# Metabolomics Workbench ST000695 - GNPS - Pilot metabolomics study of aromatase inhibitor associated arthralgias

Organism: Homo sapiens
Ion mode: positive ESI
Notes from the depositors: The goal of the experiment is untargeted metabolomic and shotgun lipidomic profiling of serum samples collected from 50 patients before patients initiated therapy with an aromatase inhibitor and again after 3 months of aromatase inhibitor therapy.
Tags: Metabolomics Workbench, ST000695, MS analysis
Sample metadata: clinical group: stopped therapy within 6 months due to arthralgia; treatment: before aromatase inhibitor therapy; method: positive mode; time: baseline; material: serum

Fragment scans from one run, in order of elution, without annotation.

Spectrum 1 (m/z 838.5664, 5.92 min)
{"mzs": [780.5509, 184.0729],
 "intensities": [10000, 1196]}

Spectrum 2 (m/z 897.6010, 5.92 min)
{"mzs": [703.5739, 184.0736, 897.6009],
 "intensities": [10000, 1808, 1604]}

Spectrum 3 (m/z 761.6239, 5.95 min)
{"mzs": [703.5734, 184.0736, 761.6221],
 "intensities": [10000, 2676, 1495]}

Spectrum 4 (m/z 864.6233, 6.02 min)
{"mzs": [806.5660, 864.6176, 184.0730],
 "intensities": [10000, 1583, 1019]}

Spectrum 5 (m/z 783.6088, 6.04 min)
{"mzs": [184.0732, 185.0764, 781.0522, 125.0003],
 "intensities": [10000, 3293, 962, 444]}

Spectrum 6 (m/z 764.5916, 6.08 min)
{"mzs": [623.5029, 706.5358, 184.0726, 337.2733],
 "intensities": [10000, 8371, 2813, 728]}

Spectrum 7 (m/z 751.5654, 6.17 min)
{"mzs": [751.5660, 692.4976, 568.5026, 184.0760, 711.4196, 623.4065, 549.4870],
 "intensities": [10000, 2634, 2065, 142, 132, 94, 88]}

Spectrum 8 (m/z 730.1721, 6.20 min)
{"mzs": [184.0741, 185.0778],
 "intensities": [10000, 623]}

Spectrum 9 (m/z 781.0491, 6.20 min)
{"mzs": [184.0732, 754.5369, 732.5511, 733.5550, 755.5392, 781.0544, 645.4894, 695.4659, 646.4906, 769.4884],
 "intensities": [10000, 3137, 2756, 2258, 2247, 1567, 715, 665, 581, 481]}

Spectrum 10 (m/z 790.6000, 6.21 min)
{"mzs": [732.5535, 790.5924, 184.0741, 369.3530, 756.5527],
 "intensities": [10000, 2607, 1852, 468, 347]}

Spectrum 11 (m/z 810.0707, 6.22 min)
{"mzs": [184.0743, 185.0774, 186.0789, 806.5684, 125.0013],
 "intensities": [10000, 2102, 926, 612, 310]}

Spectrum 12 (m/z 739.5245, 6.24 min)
{"mzs": [680.4945, 556.5019, 598.4908, 184.0762, 146.9806],
 "intensities": [10000, 7341, 1281, 333, 318]}

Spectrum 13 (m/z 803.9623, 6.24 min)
{"mzs": [782.5677, 783.5704, 184.0736, 784.5731, 185.0763],
 "intensities": [10000, 9766, 5225, 1904, 462]}

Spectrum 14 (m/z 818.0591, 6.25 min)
{"mzs": [759.5645, 184.0726, 807.5565, 810.5943, 806.5735, 785.5807, 760.5912, 808.5682, 805.5624, 783.5811],
 "intensities": [10000, 6665, 5156, 3323, 3105, 1960, 1929, 1929, 1462, 1237]}

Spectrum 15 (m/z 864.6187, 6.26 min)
{"mzs": [806.5672, 864.6208, 184.0736],
 "intensities": [10000, 1462, 1021]}

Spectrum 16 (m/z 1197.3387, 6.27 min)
{"mzs": [806.5670, 782.5668, 783.5674, 804.5518, 807.5740, 805.5369, 184.0740, 1197.3213, 828.5588, 784.5776],
 "intensities": [10000, 8032, 2505, 1857, 1411, 1379, 1230, 1165, 733, 701]}

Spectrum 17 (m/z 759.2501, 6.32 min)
{"mzs": [184.0732, 185.0761, 125.0004, 757.1336, 86.0982],
 "intensities": [10000, 2783, 842, 806, 414]}

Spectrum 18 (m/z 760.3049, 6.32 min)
{"mzs": [184.0730, 185.0762, 186.0776, 758.1288, 125.0002],
 "intensities": [10000, 4111, 1557, 533, 465]}

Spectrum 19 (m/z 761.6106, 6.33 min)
{"mzs": [184.0732, 185.0762, 186.0776, 759.1373, 187.0802],
 "intensities": [10000, 4526, 3263, 507, 425]}

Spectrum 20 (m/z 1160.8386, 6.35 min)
{"mzs": [782.5668, 758.5686, 780.5495, 1160.8417, 781.5469, 759.5693, 804.5491, 184.0734, 805.5480, 806.5792],
 "intensities": [10000, 8677, 4438, 2900, 2869, 2354, 2183, 1649, 1628, 996]}

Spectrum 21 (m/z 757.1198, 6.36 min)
{"mzs": [184.0736, 185.0788, 125.0011],
 "intensities": [10000, 1097, 379]}

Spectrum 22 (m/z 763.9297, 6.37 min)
{"mzs": [623.5003, 579.5327, 184.0736, 186.0778, 185.0760, 187.0804],
 "intensities": [10000, 3221, 1636, 1315, 1044, 477]}

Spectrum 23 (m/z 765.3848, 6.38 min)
{"mzs": [624.5050, 580.5366, 579.5347, 623.5023],
 "intensities": [10000, 3959, 2931, 855]}

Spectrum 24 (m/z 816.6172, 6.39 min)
{"mzs": [758.5671, 816.6177, 184.0732],
 "intensities": [10000, 1553, 1470]}

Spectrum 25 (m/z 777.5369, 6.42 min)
{"mzs": [777.5430, 758.5618, 502.3282, 478.3289, 649.4198, 184.0738, 575.5013, 759.5652, 579.5338, 737.4349],
 "intensities": [10000, 2113, 1073, 1055, 723, 687, 512, 435, 336, 235]}

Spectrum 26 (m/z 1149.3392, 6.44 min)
{"mzs": [758.5684, 782.5692, 759.5723, 184.0730, 780.5462, 783.5684, 781.5534, 1149.3396],
 "intensities": [10000, 4480, 1648, 836, 485, 481, 471, 450]}

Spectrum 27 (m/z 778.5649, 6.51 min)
{"mzs": [778.5670, 637.5183, 184.0730, 758.5682, 579.5334, 755.5974, 776.0308],
 "intensities": [10000, 2352, 2017, 1863, 1293, 75, 74]}

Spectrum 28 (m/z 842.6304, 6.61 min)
{"mzs": [784.5833, 842.6361, 184.0737],
 "intensities": [10000, 1477, 1152]}

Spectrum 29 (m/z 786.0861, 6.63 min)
{"mzs": [184.0732, 185.0764, 125.0002],
 "intensities": [10000, 2130, 388]}

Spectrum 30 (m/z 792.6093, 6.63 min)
{"mzs": [184.0734, 784.5815, 734.5646, 651.5326, 758.5664, 782.5650, 783.5710, 759.5688, 785.5859],
 "intensities": [10000, 6838, 1227, 1045, 802, 664, 615, 611, 604]}

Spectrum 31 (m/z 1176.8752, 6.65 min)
{"mzs": [784.5791, 785.5809, 184.0729, 810.5944, 766.5681, 758.5626, 767.5746, 786.5835, 811.6049, 759.5670],
 "intensities": [10000, 5190, 1002, 914, 763, 654, 634, 598, 469, 429]}

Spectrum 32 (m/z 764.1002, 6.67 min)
{"mzs": [579.5317, 705.4793, 184.0745, 623.4915, 742.5719, 743.5817, 754.6025, 736.5587],
 "intensities": [10000, 2760, 945, 573, 549, 413, 412, 303]}

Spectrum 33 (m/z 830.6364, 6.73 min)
{"mzs": [772.5823, 830.6325, 184.0727, 771.4905, 647.4976],
 "intensities": [10000, 2856, 1798, 741, 496]}

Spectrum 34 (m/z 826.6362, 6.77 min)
{"mzs": [768.5854, 826.6356, 184.0730],
 "intensities": [10000, 3130, 1323]}

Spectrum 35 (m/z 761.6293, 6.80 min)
{"mzs": [184.0732, 185.0759, 759.1425, 125.0006, 184.9622, 497.3412, 86.0982],
 "intensities": [10000, 3777, 2007, 926, 653, 430, 403]}

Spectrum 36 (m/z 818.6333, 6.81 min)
{"mzs": [760.5829, 184.0735],
 "intensities": [10000, 2014]}

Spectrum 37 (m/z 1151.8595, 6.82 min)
{"mzs": [760.5811, 782.5608, 761.5854, 783.5697, 1151.8572, 784.5770, 184.0738, 762.5930, 723.4897],
 "intensities": [10000, 9727, 4690, 4436, 4060, 1208, 1193, 742, 656]}

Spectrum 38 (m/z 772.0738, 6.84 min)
{"mzs": [184.0734, 760.5795, 761.5836, 772.0693, 185.0767, 723.4879, 724.4933, 599.4980, 762.5891, 600.5026],
 "intensities": [10000, 6328, 5276, 1297, 942, 872, 701, 700, 491, 429]}

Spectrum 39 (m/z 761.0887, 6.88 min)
{"mzs": [184.0728, 185.0761, 125.0003, 758.1320],
 "intensities": [10000, 1053, 541, 307]}

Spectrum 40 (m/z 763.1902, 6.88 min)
{"mzs": [184.0732, 185.0762, 186.0773, 760.5784, 748.5759],
 "intensities": [10000, 2984, 1616, 607, 462]}

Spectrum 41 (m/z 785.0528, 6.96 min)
{"mzs": [184.0733, 185.0761, 761.5911, 760.5801, 782.5647],
 "intensities": [10000, 847, 512, 475, 394]}

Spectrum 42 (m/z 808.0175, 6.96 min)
{"mzs": [787.6024, 786.5975, 184.0736, 788.6020, 185.0768],
 "intensities": [10000, 8374, 5215, 3640, 552]}

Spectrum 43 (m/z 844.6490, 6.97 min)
{"mzs": [786.5991, 844.6479, 184.0733],
 "intensities": [10000, 1655, 1136]}

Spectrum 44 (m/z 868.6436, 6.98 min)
{"mzs": [810.5972, 868.6471, 184.0729],
 "intensities": [10000, 1691, 1025]}

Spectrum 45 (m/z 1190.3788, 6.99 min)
{"mzs": [786.5964, 808.5781, 1190.3849, 810.5989, 787.6011, 774.5920, 184.0732, 809.5748, 749.5052, 760.5829],
 "intensities": [10000, 8813, 2744, 1948, 1636, 983, 850, 703, 699, 557]}

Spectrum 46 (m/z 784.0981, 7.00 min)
{"mzs": [184.0729, 185.0766, 762.5875, 763.5960, 761.5787],
 "intensities": [10000, 419, 362, 351, 322]}

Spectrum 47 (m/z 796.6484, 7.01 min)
{"mzs": [787.6011, 788.6041, 184.0737, 786.5989, 789.6031, 185.0766],
 "intensities": [10000, 9159, 7761, 4301, 3667, 668]}

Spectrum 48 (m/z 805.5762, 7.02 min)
{"mzs": [805.5724, 786.5964, 184.0716, 502.3278, 506.3563, 603.5302, 663.4332, 782.5727, 765.4731, 788.5974],
 "intensities": [10000, 2091, 1193, 1157, 834, 610, 420, 324, 320, 253]}

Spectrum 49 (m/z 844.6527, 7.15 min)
{"mzs": [786.5971, 844.6449, 184.0731],
 "intensities": [10000, 1879, 1102]}

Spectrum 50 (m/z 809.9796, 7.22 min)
{"mzs": [184.0738, 788.6030, 787.6062, 789.6093, 626.5178, 786.5933, 185.0757, 750.5279, 750.5027],
 "intensities": [10000, 1773, 1207, 709, 588, 470, 398, 366, 318]}

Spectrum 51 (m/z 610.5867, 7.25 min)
{"mzs": [610.5864, 575.4907, 59.0638, 534.5195, 312.2619, 313.2656, 593.5069, 339.2853, 311.2557, 574.4973],
 "intensities": [10000, 1804, 1693, 436, 316, 291, 270, 218, 208, 153]}

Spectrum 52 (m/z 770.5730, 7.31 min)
{"mzs": [184.0735, 629.5486, 502.3294, 768.1279],
 "intensities": [10000, 4096, 349, 311]}

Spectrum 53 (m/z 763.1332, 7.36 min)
{"mzs": [184.0733, 185.0760],
 "intensities": [10000, 712]}

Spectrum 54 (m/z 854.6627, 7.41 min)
{"mzs": [796.6165, 854.6667, 184.0742, 219.1757],
 "intensities": [10000, 1506, 1038, 525]}

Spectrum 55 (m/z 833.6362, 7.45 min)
{"mzs": [833.6454, 774.5707, 650.5820, 788.6129, 775.6146, 184.0727],
 "intensities": [10000, 2117, 1298, 280, 256, 126]}

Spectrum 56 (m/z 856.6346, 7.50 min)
{"mzs": [856.6398, 798.6284, 184.0735, 797.6253],
 "intensities": [10000, 3757, 1305, 174]}

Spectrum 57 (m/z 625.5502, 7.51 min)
{"mzs": [625.5458, 59.0636, 607.5791, 237.0822, 60.0640, 195.0374, 549.5396],
 "intensities": [10000, 4602, 1069, 297, 224, 202, 188]}

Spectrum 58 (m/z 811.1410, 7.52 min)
{"mzs": [184.0735, 751.5198, 788.6153, 627.5308, 752.5272, 793.6546],
 "intensities": [10000, 445, 395, 365, 363, 333]}

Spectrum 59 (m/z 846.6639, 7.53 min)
{"mzs": [788.6138, 846.6604, 184.0736],
 "intensities": [10000, 2100, 1133]}

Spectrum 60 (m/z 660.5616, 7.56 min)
{"mzs": [660.5564, 643.5250, 625.5156, 337.2722, 363.2892, 339.2893, 361.2735, 311.2592, 389.3078, 365.3001],
 "intensities": [10000, 7354, 6582, 3679, 2236, 1542, 951, 851, 503, 469]}

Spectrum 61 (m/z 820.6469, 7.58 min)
{"mzs": [762.5969, 184.0734, 761.5438],
 "intensities": [10000, 2363, 1034]}

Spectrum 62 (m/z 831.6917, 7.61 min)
{"mzs": [831.6929, 773.6487, 184.0736],
 "intensities": [10000, 8521, 3267]}

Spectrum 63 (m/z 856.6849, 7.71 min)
{"mzs": [798.6320, 184.0735, 796.6359],
 "intensities": [10000, 1274, 451]}

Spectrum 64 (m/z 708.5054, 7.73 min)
{"mzs": [708.5081, 663.4468, 607.3885, 667.2309, 551.3276, 495.2641, 439.1993],
 "intensities": [10000, 7383, 2551, 2406, 2133, 1809, 591]}

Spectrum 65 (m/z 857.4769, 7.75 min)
{"mzs": [799.6635, 857.4794, 195.0357, 184.0732],
 "intensities": [10000, 5688, 3291, 1354]}

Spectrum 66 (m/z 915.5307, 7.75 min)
{"mzs": [721.5029, 253.0882, 195.0361, 915.5350, 857.4843, 59.0628, 855.5756],
 "intensities": [10000, 2671, 848, 733, 562, 389, 384]}

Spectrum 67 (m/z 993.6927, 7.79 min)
{"mzs": [799.6640, 993.6833, 184.0741, 933.6229],
 "intensities": [10000, 2483, 1246, 708]}

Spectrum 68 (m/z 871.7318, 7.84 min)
{"mzs": [813.6828, 184.0739, 871.7340],
 "intensities": [10000, 1587, 1250]}

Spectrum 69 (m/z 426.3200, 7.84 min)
{"mzs": [426.3191, 417.3133, 409.2795, 101.0616, 162.9480, 240.0303, 417.8214, 264.2719, 411.3099, 86.0955],
 "intensities": [10000, 1956, 1929, 753, 548, 443, 390, 388, 387, 332]}

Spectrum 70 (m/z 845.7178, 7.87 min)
{"mzs": [787.6632, 184.0738, 845.7144],
 "intensities": [10000, 1881, 1287]}

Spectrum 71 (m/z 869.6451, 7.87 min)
{"mzs": [809.6475, 811.6000, 811.6582, 750.5700, 184.0741, 810.5923, 839.6250],
 "intensities": [10000, 5234, 1982, 1265, 781, 498, 346]}

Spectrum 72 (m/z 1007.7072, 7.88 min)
{"mzs": [813.6804, 1007.7040, 184.0733],
 "intensities": [10000, 1979, 1202]}

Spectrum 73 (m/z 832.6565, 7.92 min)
{"mzs": [832.6583, 774.6310, 184.0738, 773.5067, 649.5148],
 "intensities": [10000, 7085, 1025, 253, 251]}

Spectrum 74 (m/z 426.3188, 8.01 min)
{"mzs": [426.3184, 409.2800, 417.3126, 162.9475, 101.0611, 262.2536, 233.1676, 59.0555, 264.2706, 409.3456],
 "intensities": [10000, 2515, 1813, 1174, 895, 783, 278, 260, 236, 221]}

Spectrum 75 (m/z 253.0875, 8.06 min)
{"mzs": [195.0368, 116.9687, 59.0637, 253.0897, 134.9794],
 "intensities": [10000, 6089, 3987, 1071, 512]}

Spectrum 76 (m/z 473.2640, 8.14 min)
{"mzs": [473.2676, 279.0960, 413.3043, 195.0355, 59.0629, 116.9636, 237.0760, 404.3100, 422.3206, 373.1853],
 "intensities": [10000, 4087, 3906, 3804, 2778, 2207, 1815, 1394, 855, 268]}

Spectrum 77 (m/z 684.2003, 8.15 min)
{"mzs": [684.1992, 429.0878, 341.0177, 355.0682, 221.0805, 281.0494, 207.0316, 359.0252, 295.1060, 400.9788],
 "intensities": [10000, 2467, 1592, 1008, 338, 263, 247, 219, 208, 202]}

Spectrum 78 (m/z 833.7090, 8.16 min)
{"mzs": [833.7008, 184.0736, 775.6359, 764.6002, 640.5917, 774.5772, 774.5056, 823.6580, 671.6635, 650.5865],
 "intensities": [10000, 1602, 321, 223, 201, 176, 167, 117, 111, 98]}

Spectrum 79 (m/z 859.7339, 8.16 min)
{"mzs": [801.6792, 184.0734, 859.7325],
 "intensities": [10000, 1632, 1460]}

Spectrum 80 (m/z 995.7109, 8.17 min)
{"mzs": [801.6794, 995.7057, 184.0733],
 "intensities": [10000, 1891, 1184]}

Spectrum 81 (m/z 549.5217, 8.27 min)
{"mzs": [476.4178, 420.3564, 149.0594, 419.3546, 107.0492, 167.0703, 532.4788, 475.4109, 150.0633, 168.0732],
 "intensities": [10000, 7461, 3579, 2489, 1747, 1733, 1624, 1276, 1199, 684]}

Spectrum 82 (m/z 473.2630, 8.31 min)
{"mzs": [473.2661, 195.0360, 59.0633, 237.0822, 279.0915, 413.3014, 116.9695, 134.9787, 412.9625, 427.3302],
 "intensities": [10000, 2856, 2002, 1522, 1131, 564, 448, 170, 158, 121]}

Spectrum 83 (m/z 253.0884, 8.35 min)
{"mzs": [195.0374, 116.9683, 59.0634, 134.9791],
 "intensities": [10000, 6968, 4229, 553]}

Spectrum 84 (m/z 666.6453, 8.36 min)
{"mzs": [666.6409, 631.5641, 369.3431, 648.6354, 648.6139, 59.0642, 648.6670, 608.5992, 311.2911, 340.2861],
 "intensities": [10000, 2157, 1670, 797, 729, 720, 718, 537, 508, 482]}

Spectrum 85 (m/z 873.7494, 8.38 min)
{"mzs": [815.6973, 184.0735, 873.7496],
 "intensities": [10000, 1614, 1224]}

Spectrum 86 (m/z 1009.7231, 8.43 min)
{"mzs": [815.6974, 1009.7224, 184.0738],
 "intensities": [10000, 2117, 1201]}

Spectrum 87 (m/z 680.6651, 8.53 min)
{"mzs": [680.6664, 59.0634, 663.4538, 604.6034, 607.3935, 551.3276, 495.2675, 264.2693, 622.6116, 662.6472],
 "intensities": [10000, 1703, 1042, 490, 285, 245, 202, 133, 113, 63]}

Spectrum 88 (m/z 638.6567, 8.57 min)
{"mzs": [621.3118, 603.5376, 339.2871, 509.1853, 59.0643, 621.5452, 593.6021, 621.0140, 621.3588, 311.2968],
 "intensities": [10000, 9343, 2523, 2420, 2078, 1573, 1537, 1258, 1258, 1225]}

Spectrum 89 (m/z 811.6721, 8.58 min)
{"mzs": [184.0729, 670.6311, 364.2922, 337.2734, 627.5252, 308.2967, 125.0053, 363.2894, 185.0752, 752.4988],
 "intensities": [10000, 1801, 1062, 775, 576, 539, 472, 439, 391, 316]}

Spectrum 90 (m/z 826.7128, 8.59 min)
{"mzs": [808.7045, 646.6490, 815.7018, 184.0729, 826.7229, 264.2679, 628.6366, 778.5943, 767.5738, 778.6185],
 "intensities": [10000, 5790, 4291, 3220, 2668, 1295, 1251, 619, 615, 572]}

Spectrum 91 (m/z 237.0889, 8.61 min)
{"mzs": [116.9685, 195.0363, 134.9791, 88.9378, 114.9528],
 "intensities": [10000, 9023, 919, 565, 371]}

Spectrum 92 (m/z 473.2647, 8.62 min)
{"mzs": [473.2649, 195.0350, 59.0625, 279.0963, 237.0800, 200.0622, 116.9682, 413.3133, 267.1250, 412.9662],
 "intensities": [10000, 2068, 1932, 1364, 1320, 434, 431, 322, 217, 193]}

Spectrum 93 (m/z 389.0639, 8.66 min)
{"mzs": [195.0364, 116.9682, 371.0533, 389.0659, 134.9789],
 "intensities": [10000, 2532, 1931, 691, 371]}

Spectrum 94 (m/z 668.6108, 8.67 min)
{"mzs": [633.5806, 650.6399, 369.3352, 339.2903, 632.6283, 563.4896, 300.2881, 264.2715, 651.5566, 265.2697],
 "intensities": [10000, 8410, 3491, 2316, 1295, 789, 743, 578, 483, 438]}

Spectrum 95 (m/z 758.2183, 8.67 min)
{"mzs": [758.2200, 184.0741, 281.0516, 503.1072, 429.0881, 341.0161, 415.0382, 355.0725, 299.0641, 221.0835],
 "intensities": [10000, 2464, 1391, 1123, 945, 715, 540, 432, 285, 209]}

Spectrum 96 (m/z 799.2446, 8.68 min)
{"mzs": [411.0471, 799.2430, 217.0187, 605.0809, 184.0728, 59.0630, 587.0560, 393.0304],
 "intensities": [10000, 8823, 5479, 3171, 1631, 969, 542, 443]}

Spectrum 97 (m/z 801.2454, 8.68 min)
{"mzs": [184.0723, 801.2468, 783.6594, 195.0358, 59.0638, 219.1748, 411.0468, 413.0594],
 "intensities": [10000, 5884, 1102, 712, 611, 497, 370, 356]}

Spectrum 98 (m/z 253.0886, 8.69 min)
{"mzs": [195.0362, 116.9682, 59.0634, 253.0900, 134.9786],
 "intensities": [10000, 6162, 4031, 1316, 429]}

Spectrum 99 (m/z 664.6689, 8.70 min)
{"mzs": [664.6629, 646.6317, 629.5472, 646.6585, 59.0622, 608.3876, 278.2848, 279.2851, 647.5423, 629.5668],
 "intensities": [10000, 4045, 1333, 1223, 1022, 960, 923, 901, 892, 732]}

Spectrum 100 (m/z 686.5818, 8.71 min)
{"mzs": [686.5776, 341.0179, 430.0920],
 "intensities": [10000, 383, 323]}

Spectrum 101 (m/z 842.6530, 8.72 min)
{"mzs": [184.0734, 195.0361, 784.5825, 631.0011, 630.6251, 648.6321, 116.9686, 784.6183, 824.7228, 782.5772],
 "intensities": [10000, 8714, 4457, 1920, 944, 861, 800, 702, 684, 526]}

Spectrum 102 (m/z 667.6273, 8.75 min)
{"mzs": [649.6332, 631.6165, 632.5626, 264.2668, 658.6309, 265.2768, 368.3191, 658.6041, 473.2677, 339.2902],
 "intensities": [10000, 3318, 3035, 2039, 1169, 1140, 1133, 1011, 992, 967]}

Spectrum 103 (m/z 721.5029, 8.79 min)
{"mzs": [721.5009, 580.5345, 59.0631, 704.4697, 184.0701, 645.6456, 451.2280, 704.5735, 703.4875],
 "intensities": [10000, 1571, 652, 165, 147, 118, 99, 82, 82]}

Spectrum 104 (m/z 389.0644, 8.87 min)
{"mzs": [195.0358, 116.9680, 371.0534, 389.0645, 134.9780],
 "intensities": [10000, 2957, 1783, 677, 341]}

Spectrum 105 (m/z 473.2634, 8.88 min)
{"mzs": [473.2646, 195.0346, 59.0623, 237.0835, 279.0941, 116.9679, 200.0561, 134.9779, 390.9782, 412.9645],
 "intensities": [10000, 2225, 1956, 1398, 983, 429, 299, 176, 135, 128]}

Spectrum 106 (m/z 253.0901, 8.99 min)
{"mzs": [195.0368, 116.9681, 59.0632, 253.0923, 134.9782],
 "intensities": [10000, 6118, 3992, 790, 548]}

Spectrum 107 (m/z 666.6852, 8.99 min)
{"mzs": [666.6867, 369.3522, 59.0625, 648.6530, 631.5599, 648.6293, 649.5400, 649.2892, 279.2889, 281.2561],
 "intensities": [10000, 1403, 1132, 1099, 995, 945, 540, 453, 338, 247]}

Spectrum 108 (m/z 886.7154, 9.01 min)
{"mzs": [237.0812, 589.4797, 599.4969, 195.0342, 724.7232, 672.6042, 184.0728, 851.6934, 828.6955, 591.4926],
 "intensities": [10000, 7947, 4382, 3017, 2561, 1000, 917, 826, 592, 500]}

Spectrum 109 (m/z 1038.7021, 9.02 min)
{"mzs": [389.0641, 371.0527, 195.0353, 844.6826, 1021.8362, 1003.7612, 844.7300, 614.5438],
 "intensities": [10000, 6475, 5610, 1287, 701, 654, 575, 442]}

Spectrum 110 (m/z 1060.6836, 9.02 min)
{"mzs": [672.6218, 866.6513, 866.6852, 411.0447, 1060.6798, 217.0158, 1042.9556],
 "intensities": [10000, 7397, 4531, 3550, 2800, 1957, 499]}

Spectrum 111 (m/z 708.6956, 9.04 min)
{"mzs": [708.6960, 59.0631, 549.4872, 632.6346, 435.3477, 437.3608, 409.3337, 575.5024, 264.2704, 411.3454],
 "intensities": [10000, 1223, 859, 442, 319, 180, 177, 126, 116, 111]}

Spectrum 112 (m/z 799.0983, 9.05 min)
{"mzs": [411.0467, 217.0181, 605.0742, 799.1006, 587.0566, 184.0740],
 "intensities": [10000, 5479, 3267, 1926, 425, 385]}

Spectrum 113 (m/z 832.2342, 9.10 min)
{"mzs": [832.2388, 355.0701, 281.0507, 184.0727, 773.5097, 429.0855, 503.1029, 415.0371, 221.0822, 341.0154],
 "intensities": [10000, 2480, 666, 627, 557, 531, 526, 382, 363, 335]}

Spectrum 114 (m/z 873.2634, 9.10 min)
{"mzs": [873.2606, 184.0724, 815.6998, 815.6660, 59.0620, 813.4735, 124.9970, 185.0772, 237.0873, 195.0381],
 "intensities": [10000, 4854, 2063, 1031, 910, 572, 404, 237, 206, 205]}

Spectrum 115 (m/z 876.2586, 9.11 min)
{"mzs": [876.2618, 184.0750, 818.6503, 816.6103, 602.5146, 577.5231, 817.6266, 873.8551, 606.0673, 576.4976],
 "intensities": [10000, 3107, 1401, 1343, 1298, 1270, 1008, 868, 723, 705]}

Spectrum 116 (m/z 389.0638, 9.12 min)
{"mzs": [195.0361, 116.9682, 371.0547, 389.0635],
 "intensities": [10000, 2644, 2296, 673]}

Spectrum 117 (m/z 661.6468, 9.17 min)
{"mzs": [626.6118, 661.6462, 360.3524, 346.3358, 293.2054],
 "intensities": [10000, 2040, 843, 815, 449]}

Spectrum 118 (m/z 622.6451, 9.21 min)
{"mzs": [622.6422, 604.6368, 268.2983, 354.3707, 286.3135, 605.6119, 620.6401, 587.5606, 605.5892, 371.0532],
 "intensities": [10000, 2683, 2201, 709, 479, 249, 197, 185, 146, 134]}
